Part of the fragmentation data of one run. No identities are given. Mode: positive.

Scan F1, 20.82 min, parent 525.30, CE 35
above 40% of base peak:
481.21 / 508.12
10-40%:
202.21 / 437.35 / 455.30 / 473.24 / 480.08 / 482.33 / 494.18 / 509.16 / 516.89
below 10%:
490.20 / 491.09 / 493.16

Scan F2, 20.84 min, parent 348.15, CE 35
above 40% of base peak:
243.02
10-40%:
330.19
below 10%:
165.21 / 166.11 / 167.20 / 193.23 / 210.29 / 223.14 / 257.12 / 260.76 / 312.24 / 329.17

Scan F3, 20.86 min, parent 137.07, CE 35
above 40% of base peak:
90.01
below 10%:
80.99 / 90.98 / 95.06 / 109.06 / 116.04 / 119.10 / 119.99 / 125.05 / 127.61

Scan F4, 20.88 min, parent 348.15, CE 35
above 40% of base peak:
243.05
10-40%:
329.21 / 330.23
below 10%:
166.16 / 167.18 / 223.26 / 255.93 / 257.04 / 260.81 / 302.23 / 303.22 / 311.31 / 312.28 / 331.19

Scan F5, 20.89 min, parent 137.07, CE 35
above 40% of base peak:
90.00
below 10%:
81.04 / 91.03 / 95.12 / 109.06 / 116.12 / 118.92 / 119.99

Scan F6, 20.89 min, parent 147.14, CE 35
above 40% of base peak:
106.02 / 119.07 / 129.07
10-40%:
101.08 / 105.25 / 118.15 / 123.92 / 125.97 / 126.61 / 130.08 / 135.24
below 10%:
76.95 / 88.08 / 100.09

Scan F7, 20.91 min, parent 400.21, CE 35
above 40% of base peak:
254.96 / 256.08 / 383.00 / 384.06
10-40%:
128.96 / 146.13 / 216.20 / 217.20 / 234.18 / 235.18 / 357.29 / 365.10 / 366.09 / 385.27

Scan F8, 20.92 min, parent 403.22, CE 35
above 40% of base peak:
297.30 / 358.29 / 384.44 / 385.28 / 394.09
10-40%:
146.18 / 235.31 / 257.21 / 296.29 / 340.31 / 357.40 / 359.33 / 379.76 / 386.40

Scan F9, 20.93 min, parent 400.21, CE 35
above 40% of base peak:
255.06 / 295.19 / 382.48 / 383.31
10-40%:
146.15 / 234.30 / 294.30 / 355.26 / 356.23 / 365.27 / 369.16 / 384.19 / 391.57 / 392.32

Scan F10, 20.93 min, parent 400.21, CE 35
above 40% of base peak:
294.15 / 355.28 / 381.57 / 382.34
10-40%:
254.07 / 293.30 / 346.20 / 353.20 / 354.20 / 356.22 / 367.55 / 383.16 / 383.81 / 390.87

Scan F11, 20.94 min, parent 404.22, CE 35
above 40% of base peak:
298.13 / 341.31 / 359.20 / 385.27 / 386.23 / 394.49
10-40%:
236.17 / 258.13 / 297.34 / 358.21 / 368.24 / 372.27 / 387.32 / 395.49

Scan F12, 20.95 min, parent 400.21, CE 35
above 40% of base peak:
255.04 / 295.17 / 296.18 / 297.24 / 383.05 / 384.08
10-40%:
234.19 / 235.15 / 256.11 / 356.26 / 357.18 / 358.23 / 365.01 / 385.12

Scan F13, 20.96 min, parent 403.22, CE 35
above 40% of base peak:
297.22 / 385.19
10-40%:
235.13 / 252.23 / 257.04 / 296.22 / 340.17 / 357.25 / 358.19 / 367.23 / 384.23 / 386.25 / 387.44 / 393.65

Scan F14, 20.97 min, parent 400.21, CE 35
above 40% of base peak:
295.13
10-40%:
250.15 / 254.98 / 294.05 / 355.21 / 356.25 / 357.30 / 383.30 / 391.60
below 10%:
296.13 / 365.08 / 382.35 / 384.19 / 385.09

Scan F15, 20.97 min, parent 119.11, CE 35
above 40% of base peak:
101.97
10-40%:
62.93 / 72.04 / 74.95 / 90.07 / 100.92
below 10%:
60.04 / 69.03 / 73.06 / 90.97 / 98.36 / 107.30 / 110.12 / 118.97

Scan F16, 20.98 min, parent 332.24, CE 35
above 40% of base peak:
118.95 / 146.80 / 286.61 / 287.24 / 314.23
10-40%:
243.14 / 248.41 / 269.11 / 315.33 / 322.70
below 10%:
192.21 / 285.58 / 288.30 / 313.53

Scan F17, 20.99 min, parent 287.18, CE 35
above 40% of base peak:
119.03
10-40%:
268.12 / 269.12 / 270.23
below 10%:
120.13 / 177.14 / 241.19 / 245.15 / 251.15 / 265.91 / 273.28 / 276.59 / 277.38 / 278.48

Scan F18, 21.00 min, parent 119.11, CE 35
above 40% of base peak:
101.96
10-40%:
63.00 / 72.03 / 74.94 / 90.05 / 101.05
below 10%:
59.94 / 69.03 / 73.04 / 90.95 / 98.42 / 107.60 / 110.10 / 118.98

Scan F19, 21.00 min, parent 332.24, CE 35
above 40% of base peak:
119.11 / 146.98 / 286.47 / 287.13 / 314.16
10-40%:
146.30 / 269.06 / 288.16 / 296.38 / 303.52 / 313.24 / 315.17 / 317.03 / 322.83

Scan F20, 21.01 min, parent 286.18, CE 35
above 40% of base peak:
119.03 / 268.21 / 277.17
10-40%:
239.31 / 241.12 / 242.40 / 244.19 / 250.64 / 257.18 / 258.25 / 269.24 / 271.15 / 286.19
below 10%:
240.29

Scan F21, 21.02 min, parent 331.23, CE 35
above 40% of base peak:
119.12 / 147.04 / 286.12 / 311.30 / 313.26
10-40%:
127.08 / 146.25 / 192.19 / 284.55 / 285.34 / 287.21 / 289.29 / 310.43 / 314.25

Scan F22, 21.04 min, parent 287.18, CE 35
above 40% of base peak:
119.07 / 269.14 / 278.31
10-40%:
177.09 / 241.12 / 245.24 / 251.24 / 259.27 / 270.18 / 270.98 / 273.37 / 277.62
below 10%:
242.22 / 252.14

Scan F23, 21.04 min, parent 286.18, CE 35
above 40% of base peak:
119.08 / 268.17 / 269.28 / 276.97
10-40%:
223.23 / 240.17 / 241.22 / 243.36 / 244.26 / 250.31 / 255.03 / 257.20 / 258.29 / 271.24

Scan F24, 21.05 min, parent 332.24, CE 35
above 40% of base peak:
287.19 / 314.28
10-40%:
119.09 / 146.86 / 268.55 / 269.23 / 286.39 / 315.43 / 322.75
below 10%:
184.97 / 290.23 / 311.37 / 316.54 / 318.23

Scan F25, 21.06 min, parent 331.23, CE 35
above 40% of base peak:
285.48 / 313.16
10-40%:
119.08 / 147.00 / 286.30 / 287.32 / 289.20 / 295.27 / 310.63 / 311.27 / 314.19 / 321.74 / 322.46
below 10%:
192.21

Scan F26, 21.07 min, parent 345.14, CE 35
above 40% of base peak:
206.11
10-40%:
140.08 / 207.15 / 313.19
below 10%:
204.17 / 314.27 / 327.31 / 328.29

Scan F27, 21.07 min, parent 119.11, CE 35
above 40% of base peak:
102.00
10-40%:
63.00 / 72.05 / 75.04 / 89.96 / 100.93
below 10%:
60.00 / 69.01 / 73.01 / 91.08 / 98.35 / 107.22 / 109.89 / 118.89

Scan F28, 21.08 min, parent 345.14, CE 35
above 40% of base peak:
206.13 / 207.14
10-40%:
140.08 / 313.28 / 314.22
below 10%:
141.15 / 204.14 / 205.33 / 327.23 / 328.21

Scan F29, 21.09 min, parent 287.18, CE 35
above 40% of base peak:
269.20 / 270.27 / 277.93
10-40%:
119.13 / 177.14 / 241.16 / 242.34 / 243.24 / 246.11 / 256.28 / 271.11 / 272.24 / 273.27 / 278.82

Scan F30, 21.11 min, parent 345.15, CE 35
above 40% of base peak:
206.09
10-40%:
140.06 / 207.12 / 313.15
below 10%:
204.15 / 314.21 / 327.24

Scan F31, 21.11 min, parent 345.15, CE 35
above 40% of base peak:
206.11 / 207.16
10-40%:
140.08 / 205.36 / 314.20
below 10%:
141.05 / 204.11 / 301.21 / 313.22 / 327.27 / 328.28

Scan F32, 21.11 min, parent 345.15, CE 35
above 40% of base peak:
206.18 / 207.18 / 208.10
10-40%:
140.07 / 314.17 / 315.16
below 10%:
141.09 / 142.18 / 204.14 / 205.19 / 257.18 / 313.21 / 328.36 / 329.26

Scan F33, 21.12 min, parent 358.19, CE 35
above 40% of base peak:
214.17 / 215.16 / 216.19
10-40%:
213.10 / 217.17 / 327.26
below 10%:
145.15 / 146.10 / 147.13 / 212.18 / 314.24 / 326.23 / 328.33 / 342.23

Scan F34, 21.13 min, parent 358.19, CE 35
above 40% of base peak:
213.25 / 214.16 / 215.16 / 216.19
10-40%:
146.11 / 212.20 / 326.25 / 341.24
below 10%:
145.15 / 147.22 / 217.20 / 325.33 / 327.25 / 340.46

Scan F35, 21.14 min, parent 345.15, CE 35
above 40% of base peak:
206.14
10-40%:
207.14 / 313.17
below 10%:
140.04 / 204.13 / 205.21 / 314.34 / 327.15 / 328.11

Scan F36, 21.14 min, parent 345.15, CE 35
above 40% of base peak:
206.18 / 207.10
10-40%:
140.10 / 314.11
below 10%:
141.06 / 204.14 / 205.33 / 313.23 / 328.25

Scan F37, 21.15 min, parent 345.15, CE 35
above 40% of base peak:
206.15 / 207.17 / 208.14
10-40%:
140.11 / 314.24 / 315.23
below 10%:
141.05 / 142.08 / 204.17 / 205.28 / 257.16 / 300.99 / 328.25 / 329.21

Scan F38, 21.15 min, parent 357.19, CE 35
above 40% of base peak:
213.17 / 214.13 / 215.21
10-40%:
145.25 / 216.18 / 326.30 / 327.35 / 341.22
below 10%:
146.18 / 212.20 / 217.21 / 296.28 / 313.23 / 324.10

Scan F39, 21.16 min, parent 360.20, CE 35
above 40% of base peak:
214.18 / 215.14 / 216.16
10-40%:
213.34 / 217.27 / 327.26 / 342.28
below 10%:
145.05 / 146.19 / 147.10 / 297.24 / 298.32 / 326.46 / 328.28

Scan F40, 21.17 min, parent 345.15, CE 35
above 40% of base peak:
206.15
10-40%:
140.06 / 207.12 / 313.15
below 10%:
204.12 / 314.22 / 327.23 / 328.24

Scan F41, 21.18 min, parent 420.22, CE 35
above 40% of base peak:
366.27 / 387.22
10-40%:
331.09 / 348.30 / 349.07 / 359.20 / 365.26 / 376.22 / 377.21 / 386.18 / 393.54 / 403.55 / 404.39 / 405.09

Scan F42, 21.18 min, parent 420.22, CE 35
above 40% of base peak:
386.25
10-40%:
330.17 / 347.97 / 358.25 / 364.37 / 365.23 / 375.50 / 376.28 / 385.33 / 403.19 / 404.00
below 10%:
357.21 / 392.96 / 402.30

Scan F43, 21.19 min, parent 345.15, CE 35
above 40% of base peak:
206.13 / 207.17
10-40%:
140.06 / 310.95 / 314.20 / 328.25
below 10%:
141.12 / 204.09 / 205.17 / 237.08 / 254.96 / 301.19 / 309.86 / 313.25

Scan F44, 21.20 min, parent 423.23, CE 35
above 40% of base peak:
366.20 / 367.19 / 388.24
10-40%:
243.20 / 332.18 / 349.72 / 368.26 / 377.14 / 378.20 / 387.29 / 395.23 / 404.41 / 405.31 / 406.15

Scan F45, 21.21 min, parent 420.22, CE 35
above 40% of base peak:
386.18 / 387.21
10-40%:
330.15 / 331.19 / 348.05 / 349.01 / 366.30 / 403.59 / 405.02
below 10%:
347.30 / 365.25 / 367.34 / 377.21 / 404.24

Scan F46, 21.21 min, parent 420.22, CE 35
above 40% of base peak:
386.20
10-40%:
330.17 / 347.95 / 364.25 / 365.28 / 376.27 / 385.52 / 403.32 / 404.04
below 10%:
347.08 / 357.23 / 358.27 / 375.42 / 402.57

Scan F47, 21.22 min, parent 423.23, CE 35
above 40% of base peak:
367.22 / 388.21
10-40%:
243.22 / 332.21 / 349.30 / 350.07 / 366.18 / 377.21 / 378.22 / 387.33 / 394.54 / 395.24 / 405.27 / 406.03

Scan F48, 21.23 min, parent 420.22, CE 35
above 40% of base peak:
385.14
10-40%:
329.17 / 346.84 / 357.22 / 363.28 / 364.27 / 375.30 / 401.77 / 402.75
below 10%:
243.18 / 244.23 / 339.35 / 374.32 / 411.00

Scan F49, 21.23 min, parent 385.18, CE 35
above 40% of base peak:
312.27 / 313.19
below 10%:
131.04 / 132.13 / 175.17 / 193.15 / 194.16 / 277.10 / 295.19 / 311.57 / 354.25 / 358.90 / 368.34 / 369.22

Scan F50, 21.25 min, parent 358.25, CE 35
above 40% of base peak:
144.97
10-40%:
109.09 / 127.01 / 311.40 / 312.06 / 312.99
below 10%:
146.08 / 213.19 / 214.19 / 320.91 / 321.86 / 322.96 / 339.20 / 340.25

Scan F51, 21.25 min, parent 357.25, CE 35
above 40% of base peak:
145.03 / 312.10
10-40%:
109.09 / 127.01 / 311.31
below 10%:
146.11 / 213.17 / 214.14 / 294.12 / 319.59 / 338.63 / 339.28

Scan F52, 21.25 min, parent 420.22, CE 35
above 40% of base peak:
387.32
10-40%:
331.13 / 348.87 / 366.21 / 376.23 / 377.32 / 404.33 / 404.97
below 10%:
347.89 / 359.26 / 365.29 / 381.03 / 386.42 / 403.55

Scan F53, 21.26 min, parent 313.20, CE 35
above 40% of base peak:
144.94 / 295.29
10-40%:
109.17 / 127.16 / 131.02 / 132.11 / 175.06 / 176.15 / 223.19 / 269.25 / 277.05 / 294.56
below 10%:
282.99 / 285.09

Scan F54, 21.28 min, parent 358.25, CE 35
above 40% of base peak:
145.02
10-40%:
109.06 / 127.03 / 311.97 / 312.99
below 10%:
146.05 / 213.19 / 214.22 / 215.23 / 295.27 / 311.27 / 339.12 / 340.24 / 341.23

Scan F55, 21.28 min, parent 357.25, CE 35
above 40% of base peak:
145.04 / 312.00
10-40%:
109.06 / 127.07 / 311.24 / 339.17
below 10%:
146.04 / 212.22 / 213.19 / 214.16 / 215.15

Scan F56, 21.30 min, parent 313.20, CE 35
above 40% of base peak:
144.96 / 295.24
10-40%:
109.05 / 127.08 / 131.10 / 132.12 / 175.22 / 176.17 / 270.40 / 271.27 / 277.19 / 284.33 / 285.21 / 296.24

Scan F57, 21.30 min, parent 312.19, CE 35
above 40% of base peak:
109.11 / 144.05 / 145.05 / 294.20
10-40%:
127.16 / 131.16 / 174.08 / 175.13 / 267.20 / 284.24 / 293.37 / 295.10 / 302.98 / 312.14

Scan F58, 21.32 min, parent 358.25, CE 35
above 40% of base peak:
145.03
10-40%:
109.11 / 127.13 / 213.20 / 214.20 / 311.97 / 313.00
below 10%:
146.03 / 212.20 / 215.16 / 295.23 / 339.24 / 340.22 / 341.26

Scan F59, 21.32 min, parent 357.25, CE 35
above 40% of base peak:
144.98 / 312.03
10-40%:
109.07 / 126.99 / 212.15 / 213.19 / 214.20 / 311.18 / 339.25
below 10%:
146.12 / 211.10 / 215.17 / 324.22 / 338.61

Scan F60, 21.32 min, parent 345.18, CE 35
above 40% of base peak:
312.04
10-40%:
206.18 / 207.16 / 208.26 / 238.04 / 256.19 / 294.05 / 311.31
below 10%:
236.87 / 255.26 / 302.29 / 309.93 / 315.21 / 329.34

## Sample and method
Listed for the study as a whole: Medicago truncatula, blank sample
MS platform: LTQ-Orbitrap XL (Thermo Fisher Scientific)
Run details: treatment: 13C-labeled; organism: Medicago truncatula; tissue: shoot; cultivar: Jemalong A17
Study: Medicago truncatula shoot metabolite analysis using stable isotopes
